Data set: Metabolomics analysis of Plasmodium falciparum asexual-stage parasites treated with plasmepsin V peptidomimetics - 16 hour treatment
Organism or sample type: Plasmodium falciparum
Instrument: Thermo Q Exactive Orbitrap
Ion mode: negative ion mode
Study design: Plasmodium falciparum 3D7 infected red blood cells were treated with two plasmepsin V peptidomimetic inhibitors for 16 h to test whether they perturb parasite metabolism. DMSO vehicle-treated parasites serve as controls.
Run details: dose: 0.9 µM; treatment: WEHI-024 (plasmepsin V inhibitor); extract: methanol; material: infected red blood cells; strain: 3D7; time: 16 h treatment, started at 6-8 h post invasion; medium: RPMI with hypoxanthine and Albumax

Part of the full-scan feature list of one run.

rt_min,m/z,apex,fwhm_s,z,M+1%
0.12,661.451,5.3e4,4,-,-
0.14,979.346,9.1e4,5,-,-
0.14,714.817,6.3e4,7,-,-
0.14,122.977,5.2e4,7,-,-
0.16,772.746,9.6e4,5,-,-
0.19,878.212,6.4e4,9,-,-
0.19,919.700,5.4e4,4,-,-
0.21,633.299,6.7e4,13,-,-
0.21,739.434,5.9e4,12,-,-
0.22,886.728,1.2e5,5,-,-
0.22,825.229,7.9e4,12,-,-
0.24,228.895,9.5e4,11,-,-
0.24,122.958,5.7e4,5,-,-
0.27,1120.632,6.5e4,20,-,-
0.29,485.853,7.5e4,4,-,-
0.32,100.979,7.1e4,18,-,-
0.33,792.746,6.2e4,7,-,-
0.33,122.977,5.7e4,14,-,-
0.33,820.781,5.4e4,14,-,-
0.35,188.906,1.0e5,9,-,-
0.35,710.119,7.9e4,13,-,-
0.35,228.888,7.7e4,10,-,-
0.35,122.950,6.8e4,20,-,-
0.35,100.997,6.7e4,7,-,-
0.35,100.973,6.6e4,6,-,-
0.35,122.958,6.0e4,6,-,-
0.37,524.868,6.0e4,8,-,-
0.38,825.228,9.2e4,4,-,-
0.38,188.967,8.9e4,5,-,-
0.38,228.969,6.8e4,5,-,-
0.40,227.202,7.0e4,6,-,-
0.41,966.014,9.1e4,9,-,-
0.41,508.836,7.3e4,27,-,-
0.41,1107.300,5.4e4,12,-,-
0.43,504.860,8.4e4,13,-,-
0.43,738.114,7.7e4,7,-,-
0.45,719.765,1.0e5,9,-,-
0.45,864.732,9.2e4,18,-,-
0.45,557.842,8.3e4,7,-,-
0.45,1049.986,5.6e4,8,-,-
0.46,648.119,7.7e4,16,-,-
0.46,724.773,7.6e4,12,-,-
0.48,732.428,7.2e4,8,-,-
0.50,1001.333,8.7e4,7,-,-
0.51,233.103,1.0e5,27,-,-
0.53,652.815,8.4e4,15,-,-
0.54,822.754,9.0e4,13,-,-
0.54,754.420,7.4e4,16,-,-
0.56,188.910,1.2e5,8,-,-
0.56,188.972,9.5e4,12,-,-
0.56,228.893,9.1e4,6,-,-
0.56,122.953,9.0e4,6,-,-
0.56,420.877,8.5e4,7,-,-
0.58,100.974,9.4e4,7,-,-
0.58,825.062,7.9e4,9,-,-
0.58,560.818,6.9e4,6,-,-
0.59,188.968,1.1e5,11,-,-
0.59,813.736,1.1e5,20,-,-
0.59,228.888,7.2e4,11,-,-
0.59,809.792,7.1e4,5,-,-
0.59,122.959,6.5e4,13,-,-
0.59,700.483,6.0e4,9,-,-
0.59,325.904,5.9e4,10,-,-
0.61,746.757,1.1e5,4,-,-
0.61,758.776,9.9e4,37,-,-
0.61,474.314,9.2e4,52,-,-
0.62,792.245,7.8e4,21,-,-
0.62,898.211,6.1e4,17,-,-
0.62,852.722,5.9e4,14,-,-
0.66,873.381,1.1e5,6,-,-
0.66,800.773,6.8e4,5,-,-
0.66,188.916,6.3e4,21,-,-
0.66,206.047,6.1e4,14,-,-
0.66,294.938,5.8e4,14,-,-
0.67,1037.659,6.2e4,16,-,-
0.69,979.345,1.0e5,47,-,-
0.69,256.236,7.6e4,13,-,-
0.69,122.977,6.1e4,7,-,-
0.70,705.799,8.1e4,8,-,-
0.70,122.953,6.9e4,20,-,-
0.70,661.452,6.3e4,19,-,-
0.70,919.702,5.6e4,12,-,-
0.72,487.306,1.0e5,42,-,-
0.72,1085.311,5.8e4,12,-,-
0.75,643.798,1.2e5,16,-,-
0.75,864.732,1.0e5,5,-,-
0.75,652.790,1.0e5,10,-,-
0.75,723.458,6.3e4,7,-,-
0.77,526.831,1.7e5,10,-,-
0.77,772.247,1.0e5,14,-,-
0.77,633.798,5.4e4,8,-,-
0.78,495.841,1.2e5,12,-,-
0.78,845.230,8.2e4,17,-,-
0.80,1056.655,7.3e4,30,-,-
0.80,599.835,6.6e4,12,-,-
0.82,719.765,9.8e4,26,-,-
0.83,800.771,9.9e4,14,-,-
0.83,188.915,6.6e4,6,-,-
0.85,504.860,9.9e4,7,-,-
0.86,165.019,9.0e4,13,-,-
